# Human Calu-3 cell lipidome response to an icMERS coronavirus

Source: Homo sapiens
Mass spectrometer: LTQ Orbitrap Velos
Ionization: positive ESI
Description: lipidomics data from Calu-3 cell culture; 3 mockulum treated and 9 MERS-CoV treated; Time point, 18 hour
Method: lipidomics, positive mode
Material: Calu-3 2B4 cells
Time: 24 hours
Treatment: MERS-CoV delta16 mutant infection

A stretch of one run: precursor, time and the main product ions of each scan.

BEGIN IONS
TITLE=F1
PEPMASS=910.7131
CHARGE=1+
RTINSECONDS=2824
283.2456 25
284.3250 14
391.2554 10
601.4381 11
604.4435 11
629.4334 14
633.7545 15
648.5193 22
649.6015 39
650.5618 100
651.7420 22
741.6993 10
752.5859 11
826.6166 14
850.6007 11
851.5064 20
875.9398 14
882.7803 11
892.5270 36
893.7217 18
894.5473 15
908.4155 10
END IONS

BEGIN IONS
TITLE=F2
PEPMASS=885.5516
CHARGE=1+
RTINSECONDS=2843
146.9821 30
173.1338 27
184.0737 47
246.9621 20
270.7010 20
272.1557 19
283.0196 100
284.0229 32
306.8494 19
341.2482 69
341.3062 72
354.0331 22
423.9870 19
502.6552 19
536.5938 19
570.0312 22
617.4563 77
654.2780 21
722.5519 25
818.6011 20
END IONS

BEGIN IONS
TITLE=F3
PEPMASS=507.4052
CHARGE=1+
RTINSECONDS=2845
91.9267 74
95.0857 90
102.0230 74
134.0587 90
152.1413 78
214.1469 77
236.1906 70
323.0556 82
357.2392 86
470.9767 82
471.0276 82
483.7502 77
489.4779 100
END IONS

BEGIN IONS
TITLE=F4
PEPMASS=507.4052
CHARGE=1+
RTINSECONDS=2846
123.0555 2
180.0928 2
225.0635 3
235.0555 2
237.1754 2
253.0836 6
311.3505 2
335.3418 3
391.3022 2
407.3972 3
409.2676 3
422.3170 2
433.3258 3
435.3783 6
449.3117 3
462.2987 100
471.5211 4
478.7767 2
479.6629 2
488.4700 2
489.4716 79
490.4225 10
END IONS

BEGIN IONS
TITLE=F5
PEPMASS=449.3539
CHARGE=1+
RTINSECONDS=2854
109.1008 5
123.1177 4
129.9689 4
149.0237 100
150.0269 80
151.0281 24
227.0533 4
236.2404 4
251.1192 4
308.8826 4
337.2359 25
343.1424 4
414.0179 4
415.2474 5
419.6747 4
421.8166 4
END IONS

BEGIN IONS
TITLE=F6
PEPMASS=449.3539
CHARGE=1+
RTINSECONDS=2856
85.0478 26
86.0275 11
99.0143 18
100.0759 8
141.0362 63
142.0489 58
143.0442 14
148.9130 16
150.0063 13
150.9845 7
166.9554 5
167.9299 4
289.0317 40
290.1358 92
291.1054 100
307.1851 8
308.1602 23
309.1396 32
393.2519 2
413.4453 2
431.2996 16
432.5306 2
END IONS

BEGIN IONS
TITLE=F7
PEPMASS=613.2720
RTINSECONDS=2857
203.2399 2
221.2546 1
239.1746 37
269.2038 5
325.3512 1
327.3283 74
340.0396 20
381.4078 1
594.2255 4
596.1800 100
END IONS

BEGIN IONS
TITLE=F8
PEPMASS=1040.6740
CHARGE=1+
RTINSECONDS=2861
437.9686 4
518.4075 6
536.5961 22
553.4346 4
564.7628 4
576.6189 4
698.7200 7
703.9245 5
741.6273 7
742.6581 6
860.8482 9
878.6083 7
883.4418 4
906.7600 7
918.7051 5
955.6091 15
956.3892 4
957.1783 4
980.8972 4
1006.0482 5
1022.2450 18
1022.8860 100
END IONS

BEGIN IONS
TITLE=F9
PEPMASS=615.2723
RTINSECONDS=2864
125.1374 2
203.1966 3
239.2372 26
240.3022 14
270.2934 2
287.3042 1
327.3433 25
328.3665 36
340.0777 6
341.1119 4
342.0697 18
415.4695 1
459.2854 1
557.7459 2
559.4484 2
596.4182 8
597.6743 30
598.3394 100
607.5391 2
END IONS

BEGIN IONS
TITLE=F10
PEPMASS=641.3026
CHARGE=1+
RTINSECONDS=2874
222.1788 11
339.1603 13
360.3978 10
385.1921 24
397.2242 12
469.3337 10
492.5616 26
505.2712 11
517.4201 79
551.3987 11
583.4559 22
585.4450 99
595.3118 14
596.4399 23
597.5217 20
605.7987 10
606.4813 13
615.6855 18
622.7338 23
623.6027 100
624.5563 69
625.3104 13
END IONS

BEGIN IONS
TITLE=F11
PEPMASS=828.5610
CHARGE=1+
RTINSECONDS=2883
184.0814 19
236.9969 6
321.7374 9
391.2689 5
437.4059 4
504.3900 5
629.7253 18
643.6205 5
644.6235 18
645.8505 12
714.6794 5
727.4210 7
741.6870 14
742.5637 6
743.7906 21
752.6901 11
754.6110 17
768.6228 18
769.6436 100
770.6991 5
810.6754 54
811.8134 24
END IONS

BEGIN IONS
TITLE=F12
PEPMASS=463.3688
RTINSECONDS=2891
85.0917 36
86.0343 19
99.0000 50
100.0165 29
141.0528 76
142.0419 52
155.1169 56
156.0354 34
165.0688 19
193.0194 36
289.0519 32
290.1042 55
291.1853 64
304.1562 57
305.1126 57
308.1774 42
309.1747 34
322.1959 44
323.1687 49
351.2456 74
445.3795 100
446.2796 43
END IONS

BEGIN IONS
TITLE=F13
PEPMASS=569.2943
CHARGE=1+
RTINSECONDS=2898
345.0446 11
401.1075 55
457.1697 100
513.2325 3
END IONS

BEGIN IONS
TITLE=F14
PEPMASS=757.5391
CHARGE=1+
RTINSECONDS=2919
95.0855 2
124.9993 2
135.1158 2
136.1402 2
155.0109 9
162.8984 2
184.0737 100
185.0771 30
186.0779 20
339.2893 16
357.4148 2
436.2490 2
461.9598 2
474.5202 3
477.2114 2
596.0634 2
631.0590 2
END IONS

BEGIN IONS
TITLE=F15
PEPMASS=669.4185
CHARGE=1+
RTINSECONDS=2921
414.3825 13
452.4840 9
477.3278 10
497.4349 10
512.5962 10
527.6225 11
528.6907 9
533.6739 18
539.4221 13
546.5389 11
558.0768 18
579.7127 10
580.7565 9
593.7243 20
598.6014 13
611.5345 100
624.5911 23
627.8536 9
633.6320 26
651.5422 86
652.5510 31
660.7717 9
END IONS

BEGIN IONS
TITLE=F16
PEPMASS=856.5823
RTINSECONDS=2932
183.9373 100
185.0440 24
185.9699 10
528.4689 4
566.5203 5
577.6451 13
578.6155 5
626.6010 6
651.5191 6
657.6121 11
671.4875 19
673.6832 9
715.4819 5
757.5532 4
769.6395 11
770.3185 7
775.6278 7
793.3665 6
797.7377 11
838.3976 26
839.0013 12
839.7229 4
END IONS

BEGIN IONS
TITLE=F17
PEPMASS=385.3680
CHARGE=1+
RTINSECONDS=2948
176.1134 2
225.1079 1
229.2149 2
241.2583 2
247.2221 3
255.2034 2
295.3001 2
301.3466 2
311.2955 5
313.3237 23
323.3559 1
325.3016 3
327.8141 1
329.3932 1
339.3270 2
349.3091 2
355.4119 3
357.3809 2
367.4025 100
368.3533 7
368.9898 1
380.3581 3
END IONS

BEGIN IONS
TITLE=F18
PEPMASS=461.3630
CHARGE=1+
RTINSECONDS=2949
83.0197 4
85.0370 30
97.0832 1
99.0110 39
113.0318 9
141.0228 69
148.9034 8
153.8493 1
155.0371 66
166.9460 2
287.1270 1
289.0569 100
301.1964 2
303.0918 91
307.1261 33
321.1532 31
443.4646 2
END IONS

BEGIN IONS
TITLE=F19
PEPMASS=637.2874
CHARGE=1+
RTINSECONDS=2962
197.0384 4
257.1464 2
295.1568 2
313.0984 5
367.1823 3
369.1678 10
370.4331 2
371.1614 3
393.1866 4
449.2074 55
450.3000 3
469.1994 2
525.2198 10
579.6616 5
581.3536 100
601.6763 2
619.5974 7
END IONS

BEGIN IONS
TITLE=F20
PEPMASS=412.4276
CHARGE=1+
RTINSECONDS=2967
171.0060 12
189.0163 30
211.1611 4
300.3266 22
301.1415 100
338.3421 8
343.0978 4
394.4035 22
END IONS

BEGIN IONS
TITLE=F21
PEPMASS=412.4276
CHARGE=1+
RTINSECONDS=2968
129.9427 6
135.1108 11
235.1047 6
261.1400 16
301.2213 89
311.3043 9
313.3431 6
316.1840 6
338.4141 8
350.3985 7
351.7479 24
353.2858 6
371.2886 12
376.4059 9
377.4095 13
381.3829 8
384.4679 23
390.8481 8
395.4271 100
396.1996 7
402.6629 8
404.4312 6
END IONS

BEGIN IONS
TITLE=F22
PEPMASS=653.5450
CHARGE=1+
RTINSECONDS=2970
145.0382 16
157.1219 13
175.1385 14
185.1965 21
187.1266 17
201.1865 16
203.2313 22
213.1865 23
233.1501 16
239.2433 14
254.2625 15
265.2813 33
341.2726 19
342.3741 100
368.3808 21
369.4501 16
371.4106 50
397.2615 32
597.4166 67
598.3278 20
635.7469 74
636.6497 35
END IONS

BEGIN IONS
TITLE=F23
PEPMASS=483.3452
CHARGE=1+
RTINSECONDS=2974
216.1568 17
253.3092 27
254.2322 39
255.2786 7
271.2718 8
329.2135 11
343.2551 11
464.4929 10
465.4610 100
466.4962 7
END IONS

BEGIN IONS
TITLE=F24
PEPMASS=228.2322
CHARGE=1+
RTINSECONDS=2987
58.0121 3
83.0147 4
94.9958 5
102.1164 6
114.0897 15
123.0808 4
125.9039 2
127.1206 4
156.0337 5
168.0590 23
169.0311 4
170.1402 36
171.1908 6
175.2096 9
182.2248 21
183.1457 15
186.1306 7
186.9558 6
191.1834 5
193.2348 37
210.1954 100
211.2094 59
END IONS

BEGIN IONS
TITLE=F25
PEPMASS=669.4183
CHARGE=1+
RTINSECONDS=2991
250.2863 11
251.2795 4
253.0379 4
295.3652 6
296.1834 5
327.2829 4
329.2924 7
484.9359 5
488.6733 4
490.5788 5
491.5513 5
495.4971 6
507.5567 11
555.5656 7
606.8020 7
610.4339 5
611.4993 100
633.6501 8
650.7758 7
651.6303 41
652.5547 10
656.5424 6
END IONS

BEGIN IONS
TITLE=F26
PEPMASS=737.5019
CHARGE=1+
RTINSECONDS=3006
145.0956 4
184.0737 100
185.0777 17
186.0775 6
214.1034 5
289.6895 5
290.7016 5
317.0916 5
327.1757 10
337.7055 5
398.3268 5
468.1245 6
511.9118 6
522.6464 4
525.5797 6
526.7544 5
535.3182 5
605.3771 9
639.4414 52
651.0399 5
END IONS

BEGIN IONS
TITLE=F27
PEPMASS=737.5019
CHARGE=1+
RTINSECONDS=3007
184.1150 22
185.0625 7
186.0336 5
227.1020 4
228.1528 4
393.4370 4
481.5167 7
482.4611 4
483.4092 9
552.8123 10
581.6426 5
596.5121 4
605.7961 4
639.5358 93
661.5304 6
677.6590 5
679.6039 100
690.0519 5
702.7217 6
719.0457 18
719.7811 14
720.6841 4
END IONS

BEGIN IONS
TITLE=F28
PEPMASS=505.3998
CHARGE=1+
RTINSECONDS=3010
119.1264 4
197.1807 3
241.2350 3
251.1602 5
267.3152 3
322.2836 5
364.7007 3
407.3914 3
409.2942 3
428.5162 4
445.5218 9
447.4257 5
459.5589 5
460.4850 8
461.5282 3
469.5143 13
470.3924 3
473.6639 4
486.5686 3
487.5230 100
488.5057 41
497.4336 18
END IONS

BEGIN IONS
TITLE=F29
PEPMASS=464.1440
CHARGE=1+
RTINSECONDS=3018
147.0661 11
149.0452 36
149.0627 8
151.0418 14
152.8735 5
225.0438 8
227.0387 6
240.9013 6
292.2805 5
317.2151 6
319.7812 5
323.2476 5
323.8665 6
326.9859 14
340.1395 5
341.0200 14
342.0212 14
343.0158 100
356.2353 6
359.0288 15
360.0310 10
361.0265 82
END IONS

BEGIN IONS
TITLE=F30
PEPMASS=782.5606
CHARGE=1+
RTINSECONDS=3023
184.0045 100
185.0113 22
186.0344 8
497.3119 2
599.7086 2
641.6561 1
723.5587 15
END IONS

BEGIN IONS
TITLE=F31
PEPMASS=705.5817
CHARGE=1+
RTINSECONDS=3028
124.9998 3
184.0737 100
185.0772 27
186.0780 11
END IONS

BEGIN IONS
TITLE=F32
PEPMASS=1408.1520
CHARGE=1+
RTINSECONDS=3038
98.9842 5
104.1070 2
125.0001 14
184.0737 100
185.0772 12
186.0779 2
END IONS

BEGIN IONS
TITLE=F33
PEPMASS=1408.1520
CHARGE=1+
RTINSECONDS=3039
367.2175 2
685.6967 2
686.6888 3
703.6887 96
704.6503 100
705.6554 16
717.6719 4
718.7063 4
807.7889 2
886.7574 59
887.7136 77
888.7122 15
END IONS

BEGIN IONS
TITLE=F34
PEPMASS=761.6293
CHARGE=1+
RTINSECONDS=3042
184.0008 100
185.0126 17
185.8924 1
505.3749 1
506.2567 2
522.3428 1
523.4963 1
576.7337 6
663.5953 2
702.5996 11
726.1213 1
743.5600 4
744.6876 4
END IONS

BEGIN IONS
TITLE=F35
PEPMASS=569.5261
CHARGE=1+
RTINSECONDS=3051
150.0904 7
229.1231 14
270.9862 9
371.2778 7
380.3747 12
415.2189 9
425.3016 8
479.6988 23
510.5294 16
511.5777 11
513.5343 37
524.4999 15
526.4629 7
527.5462 7
534.5048 8
539.6198 8
550.3220 9
551.5640 78
552.5584 75
557.8438 8
560.9393 16
569.5329 100
END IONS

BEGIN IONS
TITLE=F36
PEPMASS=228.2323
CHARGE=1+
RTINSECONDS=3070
88.0728 25
108.9368 5
115.0194 2
116.1063 7
125.0207 4
128.1199 27
139.0587 8
141.0639 4
154.0640 7
163.1894 4
168.1818 28
169.1212 31
170.1888 26
172.1618 46
175.1693 19
186.9666 2
193.1388 17
210.1779 84
211.2101 100
END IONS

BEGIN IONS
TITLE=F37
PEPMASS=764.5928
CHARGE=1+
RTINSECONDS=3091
183.9953 34
185.0268 2
526.3978 1
578.5959 1
579.5790 7
623.5663 82
666.5608 2
706.5803 100
746.6099 2
END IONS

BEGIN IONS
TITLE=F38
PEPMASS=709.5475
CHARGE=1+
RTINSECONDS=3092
125.0000 2
184.0737 100
185.0773 37
186.0780 27
187.0816 4
709.5418 1
END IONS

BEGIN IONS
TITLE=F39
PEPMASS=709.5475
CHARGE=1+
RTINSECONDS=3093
184.0502 100
185.0090 36
186.0391 22
187.0331 2
END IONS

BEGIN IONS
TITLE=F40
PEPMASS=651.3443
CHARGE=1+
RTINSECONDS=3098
151.0037 1
165.0898 1
195.1005 1
277.2353 11
295.2476 78
321.9836 41
595.4142 2
632.3829 3
634.2303 100
END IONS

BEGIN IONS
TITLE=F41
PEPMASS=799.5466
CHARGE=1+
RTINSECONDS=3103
339.3173 2
341.3331 1
433.3146 6
441.3108 4
443.3288 2
459.3132 100
460.1978 1
461.3093 54
487.3328 7
739.5770 2
740.5711 1
781.6507 16
END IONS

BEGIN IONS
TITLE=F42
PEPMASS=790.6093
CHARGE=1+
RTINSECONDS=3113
184.0246 21
591.7521 1
603.7073 2
604.6704 4
605.6296 52
606.4665 2
607.6878 2
649.6068 19
692.5554 4
730.5052 5
731.6378 12
732.6398 100
733.6279 1
747.4178 1
758.6198 1
772.0776 1
772.7520 9
773.7005 1
END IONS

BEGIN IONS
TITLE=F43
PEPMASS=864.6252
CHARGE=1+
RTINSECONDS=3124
96.9510 3
124.8800 2
140.0418 3
151.0520 3
178.8737 3
184.0734 15
256.2625 8
266.2838 6
284.2960 18
302.3080 5
487.1341 3
504.5177 6
509.1557 3
522.5249 100
540.5367 6
658.5076 3
784.8838 3
END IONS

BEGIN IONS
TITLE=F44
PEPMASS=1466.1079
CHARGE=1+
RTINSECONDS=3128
732.5677 71
733.5719 100
734.5524 36
746.6368 12
747.6292 13
748.6364 6
818.6907 1
915.6151 3
916.6525 7
917.6682 3
1406.0817 3
1407.1038 3
END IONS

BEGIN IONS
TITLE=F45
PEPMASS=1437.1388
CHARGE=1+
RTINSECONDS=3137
687.7002 1
703.6360 1
704.9957 5
705.6421 57
719.7758 4
732.5947 100
733.5566 2
746.5993 9
835.6642 1
856.6389 2
888.6510 3
914.5284 2
915.6527 91
916.5220 3
1378.1882 1
END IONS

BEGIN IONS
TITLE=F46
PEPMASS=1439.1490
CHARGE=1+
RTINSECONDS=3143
705.6649 58
706.6526 72
707.6416 14
719.6423 3
720.7369 6
732.6532 97
733.6188 98
734.5883 16
746.6382 10
747.6628 10
748.7115 2
835.6842 1
836.7993 2
857.7014 2
888.7021 1
889.7303 3
915.7238 78
916.6941 100
917.6570 21
1379.0769 3
1380.1445 1
END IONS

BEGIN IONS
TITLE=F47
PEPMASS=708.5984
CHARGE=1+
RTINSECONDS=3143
124.9999 3
184.0737 100
185.0773 35
186.0780 22
187.0818 3
END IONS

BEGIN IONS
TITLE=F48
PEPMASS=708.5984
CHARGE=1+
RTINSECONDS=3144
184.0216 100
185.0149 37
186.0127 25
187.0132 3
689.6971 3
690.6791 5
END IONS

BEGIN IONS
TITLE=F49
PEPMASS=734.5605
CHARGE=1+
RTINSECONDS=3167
184.0498 100
185.0145 28
186.0227 11
END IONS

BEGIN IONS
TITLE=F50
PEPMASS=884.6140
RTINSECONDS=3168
184.0229 36
283.0264 13
462.5159 19
476.4202 48
478.7381 20
504.4334 21
605.6552 30
606.7258 13
621.6288 18
627.8309 31
628.7755 14
630.5498 14
649.2791 13
661.6924 32
685.6818 15
699.7000 26
709.6457 20
726.6847 14
824.6071 53
849.7959 21
852.7386 20
866.8156 100
END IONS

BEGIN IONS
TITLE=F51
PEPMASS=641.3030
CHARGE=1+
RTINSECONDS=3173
153.1267 1
249.2436 4
267.2278 56
339.9915 27
621.7768 2
622.9141 4
624.2397 100
END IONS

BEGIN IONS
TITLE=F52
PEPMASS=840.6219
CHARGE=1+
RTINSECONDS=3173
184.1537 7
526.6918 3
542.7072 3
586.3969 3
629.7834 7
634.2634 2
641.6350 2
653.7987 4
655.0886 4
655.7661 52
656.5542 2
657.5652 2
699.6862 37
741.7020 2
780.8021 11
781.6176 6
782.6962 100
783.5258 7
793.7205 2
805.4591 2
822.8221 10
823.7917 6
END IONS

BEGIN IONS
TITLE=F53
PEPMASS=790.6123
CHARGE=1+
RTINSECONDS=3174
183.9909 100
227.1889 2
309.3719 5
506.4751 3
524.3632 11
526.5334 1
591.5759 6
603.6487 2
604.7903 2
605.6472 42
649.5662 13
692.6365 5
730.6295 4
731.6710 4
732.6462 89
733.4628 1
771.8333 1
772.6893 2
END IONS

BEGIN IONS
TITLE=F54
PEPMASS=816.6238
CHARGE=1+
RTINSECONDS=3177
184.0541 91
297.3572 4
424.5008 4
526.3790 4
532.5043 4
546.4373 5
603.6240 51
605.7148 22
617.7225 6
629.8024 21
630.6929 13
631.6711 100
633.5356 13
674.9813 8
675.7947 34
688.1254 8
698.6081 4
718.5787 8
757.6179 58
758.6121 76
798.6358 53
799.7467 37
END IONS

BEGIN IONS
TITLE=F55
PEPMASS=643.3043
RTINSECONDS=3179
167.0871 1
187.0003 1
249.2544 3
267.2758 34
268.3070 11
341.1248 6
342.1299 12
585.7668 2
624.5153 3
626.2242 100
627.0017 1
END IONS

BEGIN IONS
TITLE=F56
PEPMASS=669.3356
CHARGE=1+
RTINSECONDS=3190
341.3155 2
346.2659 3
403.3956 3
475.4373 4
493.7553 3
522.5735 3
523.7535 4
544.6637 100
545.6174 94
557.5660 2
571.7589 9
579.6259 2
593.5477 4
611.7012 4
613.5527 5
625.3711 3
632.6321 2
641.7997 3
650.5706 6
651.6632 41
652.5768 9
653.5302 3
END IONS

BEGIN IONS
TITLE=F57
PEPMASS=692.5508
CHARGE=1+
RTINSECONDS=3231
104.1069 2
125.0001 1
184.0738 100
185.0773 22
186.0781 8
252.2694 2
451.3017 1
692.5561 12
END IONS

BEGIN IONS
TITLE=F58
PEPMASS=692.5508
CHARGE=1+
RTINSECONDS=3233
183.9667 100
184.9658 28
185.9624 12
450.2823 2
451.2961 4
452.2833 3
481.4266 1
482.4496 1
551.6082 1
674.7610 2
END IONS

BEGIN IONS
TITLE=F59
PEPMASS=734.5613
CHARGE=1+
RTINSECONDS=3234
184.0173 100
184.9782 27
185.9940 10
340.0635 4
350.3444 2
359.3976 1
377.4674 2
496.3416 1
566.3939 1
580.3544 1
593.5765 1
608.4233 1
622.4012 1
636.3981 1
664.5424 1
678.5193 1
716.6534 1
END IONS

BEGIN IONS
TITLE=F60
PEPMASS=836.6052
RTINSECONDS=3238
183.9527 100
184.9628 24
186.0261 5
207.9388 3
262.0331 3
387.3283 1
394.4593 1
508.5788 1
552.2924 1
553.4622 2
629.7123 1
651.5557 93
653.5971 1
677.5969 1
678.6271 2
706.6503 2
722.5040 2
738.6190 2
749.5843 10
754.6151 15
777.5540 6
818.6984 4
END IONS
